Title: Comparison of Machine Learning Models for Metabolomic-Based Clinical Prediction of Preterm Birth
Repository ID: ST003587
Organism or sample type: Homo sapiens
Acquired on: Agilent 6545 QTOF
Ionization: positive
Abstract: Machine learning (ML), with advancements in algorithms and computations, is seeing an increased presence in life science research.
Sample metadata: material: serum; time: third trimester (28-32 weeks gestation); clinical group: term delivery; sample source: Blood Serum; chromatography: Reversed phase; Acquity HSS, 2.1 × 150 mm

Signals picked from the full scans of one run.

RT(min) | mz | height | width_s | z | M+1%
1.53 | 88.932 | 1.3e3 | 44 | - | -
1.55 | 203.008 | 5.8e3 | 5 | 1 | 7
1.55 | 186.956 | 1.3e3 | 156 | - | -
1.57 | 213.073 | 1.3e3 | 9 | - | -
1.57 | 171.063 | 2.9e3 | 8 | - | -
1.60 | 116.070 | 1.5e3 | 5 | - | -
1.70 | 245.099 | 4.4e3 | 11 | - | -
1.72 | 154.047 | 5.1e3 | 4 | 1 | 6
1.73 | 149.019 | 3.9e3 | 4 | - | -
1.82 | 185.079 | 1.8e4 | 5 | 1 | 6
1.82 | 212.089 | 3.3e3 | 7 | - | -
1.84 | 247.072 | 1.3e3 | 6 | - | -
1.89 | 140.068 | 1.4e4 | 12 | 1 | 5
1.89 | 191.029 | 1.3e3 | 5 | - | -
1.90 | 169.047 | 5.9e3 | 5 | 1 | 7
1.93 | 189.102 | 6.5e3 | 8 | 1 | 11
1.94 | 167.031 | 2.4e3 | 4 | - | -
1.95 | 100.112 | 3.4e3 | 5 | - | -
1.99 | 152.070 | 5.7e3 | 6 | 1 | 10
1.99 | 350.084 | 5.5e3 | 6 | - | -
1.99 | 183.528 | 1.4e3 | 8 | 2 | 23
2.03 | 198.074 | 1.4e3 | 4 | - | -
2.08 | 231.084 | 2.1e3 | 6 | - | -
2.11 | 191.079 | 1.3e3 | 4 | - | -
2.18 | 245.099 | 9.6e3 | 11 | 1 | 9
2.19 | 161.019 | 2.1e3 | 4 | - | -
2.23 | 213.073 | 1.7e3 | 5 | - | -
2.24 | 143.067 | 1.3e3 | 5 | - | -
2.25 | 186.112 | 5.0e3 | 5 | 1 | 9
2.28 | 132.004 | 3.6e3 | 199 | - | -
2.29 | 125.986 | 5.8e3 | 212 | - | -
2.31 | 84.959 | 2.6e3 | 217 | - | -
2.34 | 194.079 | 1.1e4 | 14 | - | -
2.36 | 157.083 | 3.5e3 | 6 | - | -
2.37 | 187.094 | 5.0e3 | 5 | - | -
2.45 | 131.049 | 1.5e3 | 4 | - | -
2.46 | 166.087 | 3.2e5 | 5 | 1 | 7
2.46 | 120.081 | 1.7e5 | 5 | 1 | 5
2.46 | 103.054 | 1.2e4 | 5 | 1 | 8
2.46 | 305.147 | 2.2e3 | 26 | 1 | 19
